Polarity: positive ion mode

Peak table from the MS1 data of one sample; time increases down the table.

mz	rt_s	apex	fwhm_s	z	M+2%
154.990	607	2.1e1	12	-	-
111.520	608	1.9e1	20	3	-
141.960	608	3.2e1	12	-	-
241.886	608	1.7e1	8	-	-
346.295	610	8.7e1	8	-	-
346.300	611	7.6e1	12	-	-
360.316	611	5.8e1	10	-	-
191.182	611	2.6e1	5	-	-
360.310	611	5.0e1	7	-	-
182.979	612	2.2e1	5	-	-
111.519	612	2.1e1	7	-	-
545.258	613	2.3e1	5	-	-
1032.532	614	4.7e1	7	1	-
253.051	614	3.3e1	5	-	-
487.252	615	2.2e1	5	-	-
130.969	615	3.9e1	32	-	-
360.311	616	5.7e1	4	-	-
382.268	617	6.2e1	4	-	-
191.179	617	3.9e1	6	-	-
135.118	617	5.3e1	5	-	-
391.326	617	3.1e1	5	-	-
376.311	617	3.1e1	4	-	-
405.344	618	2.5e1	9	-	-
341.267	618	2.0e1	5	-	-
453.244	619	1.8e1	4	-	-
673.303	620	4.4e1	4	-	-
285.118	620	3.1e1	5	-	-
731.796	620	2.6e1	4	-	-
1381.713	620	2.5e1	3	-	-
1408.679	620	2.1e1	4	-	-
729.296	620	1.9e1	5	-	-
1044.514	620	6.0e1	2	2	-
1042.523	620	5.5e1	2	2	-
571.248	620	5.4e1	5	-	-
243.214	620	5.0e1	5	-	-
569.237	620	5.0e1	4	-	-
1370.781	620	4.2e1	3	1	-
730.789	620	3.2e1	4	-	-
1045.539	620	2.9e1	4	-	-
593.246	620	2.8e1	4	-	-
1335.757	620	2.3e1	3	-	-
703.841	620	2.1e1	3	-	-
707.826	620	2.1e1	4	-	-
1382.195	620	1.7e1	3	2	-
571.239	621	5.0e1	7	-	-
1406.671	621	4.5e1	3	-	-
615.303	621	3.5e1	5	-	-
309.211	621	3.0e1	6	-	-
703.830	621	3.0e1	4	-	-
568.242	621	2.9e1	4	-	-
575.266	621	2.6e1	5	-	-
309.207	621	2.4e1	3	-	-
358.161	621	2.1e1	6	-	-
405.336	622	3.1e1	6	-	-
139.992	623	2.9e1	8	-	-
128.951	624	3.5e1	13	-	-
341.272	624	2.6e1	5	-	-
151.095	624	1.7e1	4	-	-
376.307	624	3.2e1	4	-	-
140.998	624	1.7e1	10	-	-
337.237	625	3.1e1	3	-	-
128.953	626	3.5e1	36	-	-
184.987	626	2.2e1	9	-	-
141.962	626	3.6e1	9	-	-
434.352	626	1.9e1	6	-	-
139.988	627	2.6e1	9	-	-
1048.542	628	1.9e1	6	-	-
1033.553	628	2.2e1	4	-	-
516.308	629	4.1e1	5	-	-
154.994	629	1.8e1	4	-	-
545.285	629	2.6e1	4	2	-
287.622	629	2.2e1	5	-	-
181.126	629	2.0e1	5	-	-
143.961	629	1.7e1	8	-	-
617.250	630	4.9e1	6	-	-
286.622	630	3.1e1	5	2	-
544.781	630	2.2e1	4	-	-
181.121	630	1.9e1	5	-	-
412.212	630	4.4e1	3	-	-
546.281	630	2.1e1	3	-	-
452.245	631	6.7e1	5	-	-
337.246	631	2.4e1	4	-	-
618.243	631	2.1e1	3	-	-
115.966	632	2.2e1	6	-	-
186.959	634	3.5e1	4	-	-
480.316	634	3.0e1	4	-	-
111.521	635	2.6e1	18	-	-
426.263	635	2.5e1	5	-	-
730.796	635	2.5e1	3	-	-
366.647	635	1.8e1	4	-	-
703.841	635	3.6e1	4	-	-
627.248	635	2.1e1	5	-	-
263.238	635	2.1e1	4	-	-
1042.519	636	6.9e1	3	2	-
569.243	636	4.7e1	7	1	-
715.329	636	3.5e1	6	-	-
285.126	636	2.9e1	6	-	-
615.314	636	2.2e1	3	-	-
696.848	636	2.2e1	3	-	-
368.144	636	7.9e1	7	-	-
702.351	636	7.8e1	3	1	-
243.214	636	7.2e1	6	-	-
1370.784	636	5.6e1	3	-	-
660.379	636	5.3e1	4	-	-
1381.226	636	2.9e1	4	-	-
1048.543	636	2.7e1	5	-	-
365.645	636	2.4e1	3	-	-
741.292	636	2.2e1	5	-	-
729.300	636	2.2e1	7	-	-
1379.778	636	1.9e1	3	-	-
667.281	636	1.9e1	3	-	-
1335.733	636	1.7e1	3	-	-
673.308	637	7.7e1	5	-	-
368.148	637	7.1e1	6	-	-
336.262	637	6.9e1	6	-	-
366.148	637	6.7e1	7	-	-
1353.753	637	6.5e1	3	1	34
633.280	637	6.0e1	6	1	-
1407.651	637	5.7e1	4	1	-
722.443	637	5.6e1	4	-	-
660.371	637	5.2e1	4	1	-
593.245	637	4.9e1	5	-	-
1382.700	637	4.4e1	3	1	-
734.302	637	3.0e1	5	-	-
664.282	637	2.8e1	4	2	-
731.792	637	2.3e1	5	-	-
779.292	637	3.0e1	5	-	-
678.388	637	2.7e1	4	-	-
358.154	637	2.5e1	6	-	-
279.236	637	2.3e1	6	-	-
723.427	637	1.8e1	5	-	-
112.018	638	5.5e1	5	-	-
1152.662	638	5.3e1	3	-	-
577.280	638	7.5e1	6	1	-
617.275	639	5.8e1	5	-	-
648.198	639	2.8e1	5	-	-
649.216	639	2.3e1	5	-	-
469.309	639	1.9e1	6	-	-
241.887	640	2.0e1	3	-	-
141.958	641	3.0e1	6	-	-
410.196	641	2.0e1	5	-	-
459.279	641	1.6e1	4	-	-
458.269	641	5.0e1	6	-	-
432.223	641	2.6e1	4	-	-
575.205	641	2.5e1	4	-	-
450.230	642	2.9e1	3	-	-
111.980	642	1.8e1	4	-	-
143.964	642	1.7e1	3	-	-
499.261	642	1.6e1	4	-	-
275.203	643	5.2e1	6	-	-
452.244	644	8.3e1	6	1	-
545.275	644	3.4e1	4	-	-
104.108	644	2.3e1	4	-	-
286.624	645	4.3e1	5	-	-
287.625	645	3.2e1	5	-	-
184.984	645	3.1e1	6	-	-
573.249	645	2.4e1	5	-	-
111.520	646	2.2e1	9	-	-
143.964	647	1.8e1	12	-	-
186.964	649	3.0e1	6	-	-
258.892	649	1.7e1	2	-	-
115.970	651	2.2e1	6	-	-
140.996	651	2.0e1	7	-	-
241.883	652	1.7e1	3	-	-
1017.541	652	1.7e1	2	-	-
100.509	652	2.8e1	31	-	-
141.963	653	4.4e1	12	-	-
139.987	653	3.3e1	5	-	-
115.965	653	2.1e1	2	-	-
1046.557	653	2.0e1	5	-	-
184.991	654	2.9e1	6	-	-
110.018	655	3.0e1	43	-	-
111.984	656	1.9e1	9	-	-
553.430	658	6.1e1	5	-	-
349.147	658	2.3e1	6	-	-
184.988	658	2.1e1	9	-	-
331.140	659	7.5e1	3	-	-
333.140	659	5.6e1	6	-	-
348.140	659	5.0e1	4	-	-
1016.541	659	4.3e1	15	1	-
554.430	659	4.3e1	3	-	-
607.339	659	2.8e1	4	-	-
351.150	659	6.7e1	6	-	-
595.290	659	6.4e1	6	-	-
606.346	659	3.4e1	4	-	-
330.130	659	3.2e1	2	-	-
1017.535	659	3.1e1	7	-	-
143.961	659	2.2e1	8	-	-
617.279	660	5.0e1	4	-	-
335.135	660	2.8e1	4	-	-
332.133	660	1.9e1	3	-	-
579.285	660	1.8e1	5	-	-
135.116	660	1.7e1	5	-	-
648.207	660	1.7e1	5	-	-
618.264	660	1.9e1	4	-	-
259.210	661	3.3e1	8	-	-
430.894	663	4.1e1	5	-	-
111.521	663	2.6e1	35	-	-
130.970	663	2.5e1	11	-	-
428.890	663	2.0e1	4	-	-
